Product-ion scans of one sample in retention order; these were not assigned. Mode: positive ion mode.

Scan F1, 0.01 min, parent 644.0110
{644.011, 100.0%}
{602.026, 25.3%}
{582.016, 5.6%}

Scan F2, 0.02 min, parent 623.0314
{623.032, 100.0%}
{540.004, 82.5%}
{477.985, 31.4%}
{558.016, 27.9%}
{475.991, 18.9%}
{393.964, 16.8%}
{455.984, 15.6%}
{413.970, 12.5%}
{415.966, 9.9%}
{541.006, 9.4%}
{331.945, 8.0%}
{351.952, 7.3%}
{289.931, 5.0%}
{457.979, 5.0%}

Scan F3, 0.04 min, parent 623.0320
{623.032, 100.0%}
{540.004, 88.8%}
{477.986, 32.9%}
{558.016, 28.6%}
{393.964, 22.1%}
{475.990, 18.8%}
{455.984, 15.9%}
{415.967, 13.5%}
{413.972, 11.1%}
{541.006, 10.3%}
{331.945, 9.6%}
{351.952, 6.9%}
{289.931, 6.1%}
{457.979, 5.7%}

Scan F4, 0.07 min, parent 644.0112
{644.009, 100.0%}
{602.022, 29.5%}
{603.029, 5.2%}

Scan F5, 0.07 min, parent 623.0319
{623.032, 100.0%}
{540.004, 84.1%}
{477.985, 32.4%}
{558.014, 25.0%}
{475.991, 18.2%}
{393.964, 17.1%}
{455.982, 14.5%}
{413.971, 12.2%}
{415.966, 11.4%}
{331.945, 9.5%}
{541.007, 8.4%}
{351.952, 7.6%}
{457.978, 4.9%}
{289.932, 4.6%}

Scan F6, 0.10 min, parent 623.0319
{623.031, 100.0%}
{540.003, 83.6%}
{477.985, 30.2%}
{558.015, 28.1%}
{393.964, 18.6%}
{475.989, 18.1%}
{455.982, 15.6%}
{415.965, 11.2%}
{413.971, 9.7%}
{541.008, 9.1%}
{331.945, 7.4%}
{351.951, 6.4%}
{289.930, 5.9%}
{457.977, 4.4%}

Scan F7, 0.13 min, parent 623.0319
{623.032, 100.0%}
{540.004, 84.6%}
{477.986, 30.6%}
{558.015, 24.2%}
{393.964, 19.3%}
{475.990, 17.3%}
{455.983, 14.6%}
{415.966, 12.1%}
{413.972, 10.8%}
{331.943, 9.0%}
{541.008, 8.6%}
{351.953, 7.4%}
{289.931, 6.1%}
{457.977, 5.4%}

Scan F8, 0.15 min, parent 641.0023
{602.020, 100.0%}
{327.487, 15.6%}

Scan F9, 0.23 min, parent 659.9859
{365.098, 100.0%}
{175.038, 14.2%}
{381.074, 14.0%}
{260.015, 13.9%}
{366.101, 13.0%}
{112.869, 11.1%}
{104.080, 8.1%}
{315.068, 8.0%}
{280.082, 6.1%}
{316.048, 5.8%}
{461.007, 5.2%}
{439.027, 4.9%}
{180.885, 4.8%}
{403.043, 4.6%}

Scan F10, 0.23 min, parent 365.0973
{365.097, 100.0%}
{203.035, 35.5%}
{175.039, 2.9%}
{204.039, 1.9%}
{217.052, 1.4%}
{185.024, 1.3%}

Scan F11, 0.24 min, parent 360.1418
{84.998, 100.0%}
{145.026, 81.0%}
{127.014, 72.4%}
{96.999, 37.9%}
{163.039, 23.0%}
{109.001, 20.9%}
{99.016, 9.6%}
{115.012, 8.9%}
{91.009, 8.2%}
{81.002, 6.8%}
{86.001, 6.7%}
{69.001, 6.3%}
{162.056, 5.8%}
{205.051, 5.1%}

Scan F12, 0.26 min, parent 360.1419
{84.998, 100.0%}
{145.026, 79.2%}
{127.014, 71.5%}
{96.999, 34.5%}
{109.001, 24.4%}
{163.039, 21.4%}
{115.012, 12.0%}
{99.015, 8.3%}
{91.009, 6.8%}
{87.014, 5.5%}
{69.000, 5.5%}
{81.002, 5.4%}
{86.001, 3.8%}
{128.017, 3.5%}

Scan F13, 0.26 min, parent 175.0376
{87.013, 100.0%}
{71.028, 72.4%}
{86.030, 42.8%}
{118.059, 25.3%}
{128.046, 15.7%}
{69.001, 13.3%}
{111.026, 11.7%}
{70.032, 10.6%}
{96.014, 9.9%}
{98.031, 9.7%}
{128.086, 8.4%}
{88.016, 7.8%}
{88.059, 7.0%}
{82.034, 6.7%}

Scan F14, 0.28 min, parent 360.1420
{84.998, 100.0%}
{127.014, 67.9%}
{145.026, 62.8%}
{96.999, 28.4%}
{109.001, 14.5%}
{163.038, 12.0%}
{69.000, 9.7%}
{115.014, 8.3%}
{86.002, 5.7%}
{99.016, 5.7%}
{87.014, 5.0%}
{81.003, 4.7%}
{146.030, 4.1%}
{100.994, 3.8%}

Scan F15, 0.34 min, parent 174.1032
{70.032, 100.0%}
{174.103, 76.0%}
{87.014, 47.2%}
{71.028, 34.7%}
{86.029, 21.1%}
{112.061, 15.9%}
{138.041, 10.4%}
{69.001, 9.1%}
{95.031, 7.0%}
{96.053, 6.2%}
{128.080, 5.9%}
{110.032, 5.7%}
{114.066, 5.6%}
{111.022, 4.6%}

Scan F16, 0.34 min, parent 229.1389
{142.063, 100.0%}
{229.139, 65.3%}
{70.032, 13.9%}
{114.028, 9.3%}
{84.050, 7.4%}
{96.052, 7.2%}
{124.050, 6.4%}
{165.081, 5.7%}
{100.047, 5.5%}
{98.032, 3.8%}
{114.065, 3.6%}
{170.061, 3.5%}

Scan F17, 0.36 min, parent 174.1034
{87.013, 100.0%}
{174.104, 81.4%}
{71.027, 65.4%}
{70.032, 24.2%}
{146.037, 17.6%}
{86.029, 16.7%}
{130.040, 10.1%}
{69.001, 9.0%}
{111.029, 8.8%}
{88.056, 7.3%}
{112.060, 6.3%}
{83.028, 3.4%}
{104.044, 3.1%}

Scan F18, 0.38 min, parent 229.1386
{142.063, 100.0%}
{229.139, 97.2%}
{70.032, 13.4%}
{96.052, 8.5%}
{84.049, 7.9%}
{114.028, 6.8%}
{124.051, 5.5%}
{98.031, 3.3%}
{143.066, 3.3%}
{116.044, 3.3%}
{114.064, 3.1%}

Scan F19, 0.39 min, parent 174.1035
{87.013, 100.0%}
{174.103, 55.4%}
{71.027, 49.0%}
{146.037, 40.8%}
{130.041, 32.9%}
{86.029, 32.3%}
{70.032, 15.6%}
{103.025, 8.5%}
{147.041, 8.2%}
{69.000, 6.0%}
{83.027, 5.4%}
{104.041, 4.9%}
{128.028, 4.8%}
{98.030, 4.3%}

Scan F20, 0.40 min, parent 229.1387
{142.063, 100.0%}
{229.138, 85.6%}
{70.032, 15.8%}
{114.028, 9.8%}
{114.064, 6.1%}
{143.066, 5.9%}
{96.052, 5.6%}
{170.060, 3.4%}

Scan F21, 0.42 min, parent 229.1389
{142.063, 100.0%}
{229.139, 73.4%}
{70.032, 22.0%}
{114.028, 13.4%}
{124.050, 7.5%}
{143.065, 5.4%}
{96.052, 5.0%}
{116.044, 4.4%}
{114.065, 4.1%}
{98.030, 3.7%}
{126.067, 3.4%}

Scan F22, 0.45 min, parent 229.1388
{142.062, 100.0%}
{229.139, 85.5%}
{70.033, 21.3%}
{166.064, 14.8%}
{126.065, 13.0%}
{124.050, 12.0%}
{138.066, 11.5%}
{98.032, 9.0%}
{100.046, 8.8%}
{91.026, 8.2%}
{84.997, 8.1%}
{128.051, 6.1%}
{116.047, 5.9%}
{170.062, 5.5%}

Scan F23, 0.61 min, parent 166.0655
{120.055, 100.0%}
{103.026, 73.5%}
{91.024, 16.8%}
{104.030, 12.9%}
{93.040, 12.2%}
{84.929, 6.5%}
{95.018, 5.3%}
{105.015, 4.5%}
{94.001, 3.6%}
{121.060, 3.6%}
{79.021, 3.2%}
{92.027, 3.1%}

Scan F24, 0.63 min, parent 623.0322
{623.032, 100.0%}
{540.004, 90.3%}
{477.986, 37.0%}
{558.015, 28.8%}
{393.964, 23.0%}
{475.990, 20.9%}
{455.983, 18.1%}
{413.971, 14.3%}
{415.968, 13.0%}
{331.944, 9.6%}
{541.005, 9.3%}
{351.952, 8.7%}
{289.932, 6.7%}
{457.979, 5.3%}

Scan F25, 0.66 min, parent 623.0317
{623.032, 100.0%}
{540.004, 92.9%}
{477.986, 36.8%}
{558.016, 32.2%}
{475.990, 21.9%}
{393.965, 21.8%}
{455.984, 16.4%}
{413.971, 14.0%}
{415.966, 12.5%}
{331.943, 10.2%}
{541.007, 10.2%}
{351.951, 9.1%}
{289.932, 7.3%}
{457.979, 6.3%}

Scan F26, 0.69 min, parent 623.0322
{623.032, 100.0%}
{540.004, 92.1%}
{477.986, 36.5%}
{558.015, 29.3%}
{393.964, 20.4%}
{475.988, 18.4%}
{455.983, 18.1%}
{413.970, 15.2%}
{415.966, 12.4%}
{331.944, 10.2%}
{351.952, 8.6%}
{541.005, 8.5%}
{457.979, 5.4%}
{289.931, 5.2%}

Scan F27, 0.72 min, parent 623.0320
{623.032, 100.0%}
{540.004, 90.0%}
{477.985, 34.3%}
{558.015, 28.9%}
{475.990, 20.3%}
{393.964, 20.2%}
{455.982, 17.9%}
{415.966, 13.1%}
{413.972, 12.9%}
{331.945, 10.6%}
{541.008, 9.3%}
{351.951, 7.3%}
{457.979, 6.7%}
{289.931, 6.5%}

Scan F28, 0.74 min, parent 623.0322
{623.032, 100.0%}
{540.005, 94.2%}
{477.986, 34.8%}
{558.015, 30.2%}
{393.964, 23.8%}
{475.991, 21.5%}
{455.982, 20.0%}
{415.967, 14.2%}
{541.006, 11.3%}
{331.943, 11.0%}
{413.972, 10.6%}
{351.952, 8.3%}
{289.931, 7.0%}
{457.978, 5.6%}

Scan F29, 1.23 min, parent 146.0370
{146.037, 100.0%}
{91.024, 12.0%}
{117.031, 11.5%}
{118.038, 9.1%}
{128.024, 9.0%}
{104.021, 5.6%}
{77.008, 3.5%}
{92.027, 2.2%}
{65.006, 1.7%}
{105.022, 1.0%}
{119.042, 1.0%}
{90.017, 1.0%}
{95.024, 1.0%}
{93.032, 0.9%}

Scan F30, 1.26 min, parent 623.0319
{623.031, 100.0%}
{540.005, 85.8%}
{477.985, 33.1%}
{558.015, 29.6%}
{393.964, 21.6%}
{475.990, 18.2%}
{455.983, 17.5%}
{415.967, 14.1%}
{413.972, 12.9%}
{331.945, 11.3%}
{541.008, 9.7%}
{351.952, 7.3%}
{457.977, 5.9%}
{289.930, 5.8%}

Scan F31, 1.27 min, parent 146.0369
{146.037, 100.0%}
{91.025, 16.4%}
{118.039, 9.9%}
{117.032, 8.8%}
{128.024, 8.7%}
{104.020, 6.0%}
{77.006, 4.7%}
{81.003, 1.5%}
{129.019, 1.4%}
{119.042, 1.3%}
{105.016, 1.3%}
{94.037, 0.9%}

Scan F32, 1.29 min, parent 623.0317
{623.032, 100.0%}
{540.004, 92.9%}
{477.985, 36.0%}
{558.015, 29.9%}
{393.964, 23.7%}
{475.991, 21.4%}
{455.983, 17.9%}
{415.967, 14.6%}
{413.971, 13.2%}
{541.007, 11.1%}
{331.944, 10.7%}
{351.950, 7.3%}
{289.930, 6.0%}
{457.979, 4.5%}

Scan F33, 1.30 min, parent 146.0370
{146.037, 100.0%}
{91.024, 10.9%}
{117.031, 7.7%}
{128.024, 7.2%}
{118.038, 7.0%}
{104.021, 6.5%}
{77.007, 2.4%}
{105.017, 2.3%}
{95.017, 1.4%}
{92.027, 1.2%}
{101.011, 0.9%}
{89.010, 0.7%}

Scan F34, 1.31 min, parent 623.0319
{623.032, 100.0%}
{540.005, 89.6%}
{477.985, 38.4%}
{558.015, 30.2%}
{393.964, 19.8%}
{475.990, 19.4%}
{455.983, 18.4%}
{415.968, 12.6%}
{413.970, 12.4%}
{331.944, 12.2%}
{541.006, 9.3%}
{351.950, 8.7%}
{289.931, 6.6%}
{457.979, 6.1%}

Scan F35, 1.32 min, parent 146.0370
{146.037, 100.0%}
{91.024, 15.1%}
{117.031, 8.2%}
{128.024, 8.0%}
{104.021, 7.3%}
{118.039, 6.0%}
{77.006, 3.6%}
{95.019, 1.3%}
{105.011, 1.1%}
{94.034, 1.1%}
{93.029, 0.9%}
{90.016, 0.9%}
{92.027, 0.9%}
{119.041, 0.9%}

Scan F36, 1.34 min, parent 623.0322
{623.032, 100.0%}
{540.004, 95.0%}
{477.985, 37.5%}
{558.016, 28.5%}
{393.964, 21.7%}
{475.991, 21.6%}
{455.984, 17.9%}
{413.972, 13.5%}
{415.967, 12.5%}
{331.944, 11.6%}
{541.005, 11.0%}
{351.952, 7.7%}
{289.932, 7.4%}
{457.979, 6.0%}

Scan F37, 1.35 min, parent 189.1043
{162.033, 100.0%}
{144.021, 39.3%}
{116.023, 35.4%}
{89.008, 12.9%}
{163.036, 8.6%}
{145.026, 3.2%}
{117.027, 3.2%}

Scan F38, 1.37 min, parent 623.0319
{623.032, 100.0%}
{540.004, 87.6%}
{477.985, 31.6%}
{558.015, 28.2%}
{393.965, 20.7%}
{455.983, 19.6%}
{475.990, 18.5%}
{413.970, 12.5%}
{415.967, 11.7%}
{331.944, 10.4%}
{541.005, 10.4%}
{351.951, 9.0%}
{457.977, 5.8%}
{289.931, 5.6%}

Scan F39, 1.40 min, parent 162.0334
{162.033, 100.0%}
{116.022, 53.3%}
{144.021, 26.4%}
{89.009, 20.1%}
{120.019, 5.0%}
{94.037, 3.9%}
{117.025, 3.9%}
{72.012, 3.7%}

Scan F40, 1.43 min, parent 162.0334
{162.033, 100.0%}
{116.023, 46.3%}
{89.007, 25.3%}
{144.021, 23.6%}
{120.018, 10.2%}
{92.021, 6.8%}
{115.028, 3.9%}

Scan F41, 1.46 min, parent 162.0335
{162.033, 100.0%}
{116.023, 45.3%}
{144.021, 41.4%}
{89.008, 22.8%}
{117.028, 4.2%}
{92.024, 4.0%}

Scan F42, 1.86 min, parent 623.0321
{623.032, 100.0%}
{540.004, 97.1%}
{477.986, 34.4%}
{558.015, 31.2%}
{393.963, 24.0%}
{475.990, 21.1%}
{455.983, 18.3%}
{413.972, 13.2%}
{415.966, 12.6%}
{331.945, 12.2%}
{541.007, 11.0%}
{351.951, 8.1%}
{289.931, 7.8%}
{457.979, 5.6%}

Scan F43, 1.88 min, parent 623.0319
{623.032, 100.0%}
{540.004, 89.4%}
{477.985, 33.9%}
{558.015, 26.5%}
{393.964, 21.0%}
{475.989, 19.7%}
{455.983, 16.3%}
{413.971, 13.6%}
{415.967, 12.3%}
{541.008, 10.3%}
{331.943, 9.4%}
{351.952, 7.4%}
{289.930, 5.9%}
{457.977, 5.5%}

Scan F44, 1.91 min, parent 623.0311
{623.031, 100.0%}
{540.004, 94.4%}
{477.985, 33.3%}
{558.014, 28.9%}
{475.990, 20.6%}
{393.963, 20.4%}
{455.981, 16.9%}
{413.970, 12.3%}
{415.966, 12.1%}
{541.006, 10.1%}
{331.945, 9.4%}
{457.980, 6.6%}
{351.951, 6.4%}
{289.931, 6.1%}

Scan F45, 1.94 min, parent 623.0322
{540.004, 100.0%}
{623.032, 99.3%}
{477.986, 39.4%}
{558.015, 33.8%}
{393.964, 22.8%}
{475.989, 21.6%}
{455.983, 19.2%}
{413.972, 14.6%}
{331.944, 13.1%}
{415.967, 12.5%}
{541.007, 9.2%}
{289.931, 8.4%}
{351.952, 7.8%}
{457.979, 7.0%}

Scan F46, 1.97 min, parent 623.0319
{540.004, 100.0%}
{623.031, 98.5%}
{477.985, 37.0%}
{558.014, 31.2%}
{393.965, 22.5%}
{475.990, 21.2%}
{455.983, 18.9%}
{413.972, 15.3%}
{415.967, 13.3%}
{331.944, 11.4%}
{541.007, 9.8%}
{351.952, 7.9%}
{289.930, 7.2%}
{353.947, 6.0%}

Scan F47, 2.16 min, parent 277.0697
{162.034, 100.0%}
{144.021, 36.1%}
{163.038, 14.2%}
{190.030, 13.7%}
{231.060, 7.7%}
{185.052, 6.2%}
{213.049, 5.4%}
{145.024, 4.5%}
{93.041, 3.4%}
{125.037, 3.3%}

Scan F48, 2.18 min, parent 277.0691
{162.033, 100.0%}
{144.021, 33.4%}
{163.036, 13.2%}
{231.059, 11.7%}
{116.022, 9.9%}
{190.030, 6.7%}
{259.058, 6.2%}
{145.025, 5.7%}
{213.047, 3.5%}
{277.071, 3.2%}

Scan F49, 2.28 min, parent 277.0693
{162.033, 100.0%}
{144.021, 39.5%}
{190.031, 16.3%}
{163.036, 14.9%}
{231.061, 9.0%}
{259.059, 6.9%}
{116.022, 4.9%}
{172.018, 4.0%}
{213.050, 3.9%}
{185.053, 3.8%}

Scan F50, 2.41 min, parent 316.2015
{102.062, 100.0%}
{123.091, 32.4%}
{316.199, 16.6%}
{115.013, 14.8%}
{81.038, 14.3%}
{84.050, 14.1%}
{128.082, 13.0%}
{103.066, 6.1%}
{151.052, 5.4%}
{95.019, 4.7%}
{129.048, 4.6%}
{161.075, 4.6%}
{124.093, 4.5%}
{139.047, 4.3%}

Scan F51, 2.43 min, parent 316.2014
{102.063, 100.0%}
{123.091, 25.0%}
{316.201, 11.6%}
{128.082, 10.7%}
{115.013, 10.2%}
{81.038, 8.6%}
{84.051, 6.8%}
{103.066, 5.2%}
{95.058, 4.8%}
{173.108, 3.6%}
{124.094, 3.1%}

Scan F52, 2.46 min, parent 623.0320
{540.003, 100.0%}
{623.031, 89.6%}
{477.985, 40.7%}
{558.015, 33.4%}
{393.964, 29.0%}
{475.990, 27.5%}
{455.982, 22.2%}
{413.971, 16.4%}
{415.965, 15.0%}
{331.944, 14.4%}
{541.007, 12.2%}
{351.951, 10.9%}
{289.931, 9.4%}
{457.979, 6.8%}

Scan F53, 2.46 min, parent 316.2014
{102.063, 100.0%}
{123.091, 31.1%}
{316.203, 16.9%}
{81.038, 11.6%}
{128.083, 10.6%}
{124.095, 6.0%}
{115.011, 5.0%}
{95.056, 3.8%}
{123.055, 3.7%}
{97.034, 3.2%}

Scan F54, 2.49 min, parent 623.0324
{540.004, 100.0%}
{623.031, 79.0%}
{477.985, 44.9%}
{558.015, 39.3%}
{393.964, 32.7%}
{475.990, 30.8%}
{455.983, 24.9%}
{413.971, 21.0%}
{331.945, 18.3%}
{415.966, 16.3%}
{541.007, 11.4%}
{351.952, 11.1%}
{289.932, 9.1%}
{457.978, 7.9%}

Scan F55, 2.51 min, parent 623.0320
{623.032, 100.0%}
{540.004, 91.8%}
{477.985, 35.1%}
{558.015, 30.6%}
{393.964, 23.1%}
{475.991, 21.6%}
{455.982, 19.4%}
{413.971, 15.2%}
{415.967, 14.1%}
{331.944, 11.4%}
{541.008, 10.7%}
{351.951, 10.1%}
{289.931, 8.0%}
{457.979, 5.2%}

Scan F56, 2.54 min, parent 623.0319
{623.032, 100.0%}
{540.004, 91.3%}
{477.986, 31.4%}
{558.015, 30.1%}
{393.964, 21.9%}
{475.990, 19.4%}
{455.984, 18.2%}
{413.971, 12.5%}
{415.967, 12.1%}
{331.945, 10.6%}
{541.007, 9.3%}
{351.952, 7.9%}
{289.931, 6.7%}
{457.979, 5.3%}

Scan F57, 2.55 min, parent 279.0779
{124.061, 100.0%}
{204.025, 60.6%}
{108.017, 59.2%}
{155.989, 51.8%}
{186.014, 40.1%}
{92.020, 27.6%}
{213.097, 25.0%}
{279.079, 16.3%}
{122.045, 15.2%}
{125.065, 8.9%}
{125.047, 6.1%}
{123.053, 4.9%}
{156.994, 4.4%}
{107.032, 4.0%}

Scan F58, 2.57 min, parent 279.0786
{124.061, 100.0%}
{108.017, 67.0%}
{204.026, 54.3%}
{155.989, 47.0%}
{92.020, 27.1%}
{186.014, 24.5%}
{213.096, 21.7%}
{279.078, 10.9%}
{122.045, 10.0%}
{125.063, 5.0%}
{95.031, 4.7%}
{123.053, 4.2%}
{205.028, 3.6%}
{109.020, 3.4%}

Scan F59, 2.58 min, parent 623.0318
{623.032, 100.0%}
{540.005, 88.2%}
{477.986, 34.0%}
{558.015, 26.7%}
{475.989, 18.5%}
{393.964, 18.3%}
{455.983, 15.9%}
{413.971, 10.8%}
{415.967, 10.2%}
{541.007, 8.5%}
{331.944, 8.4%}
{351.952, 7.2%}
{289.931, 5.3%}
{457.981, 5.1%}

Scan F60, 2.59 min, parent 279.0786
{124.062, 100.0%}
{108.017, 61.8%}
{204.026, 52.8%}
{155.989, 41.6%}
{186.014, 28.7%}
{92.020, 27.5%}
{213.097, 18.8%}
{279.079, 10.8%}
{122.046, 9.3%}
{125.064, 5.8%}
{95.031, 5.4%}
{125.046, 5.0%}
{93.026, 4.3%}
{110.033, 4.2%}

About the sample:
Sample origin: Trachymyrmex septentrionalis and its fungal garden
Acquired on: impact HD
This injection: latitude and longitude as deposited: 39.71 N, 74.66 W; extract: dichloromethane:methanol 2:1; material: fungus garden; chamber: top
Dataset: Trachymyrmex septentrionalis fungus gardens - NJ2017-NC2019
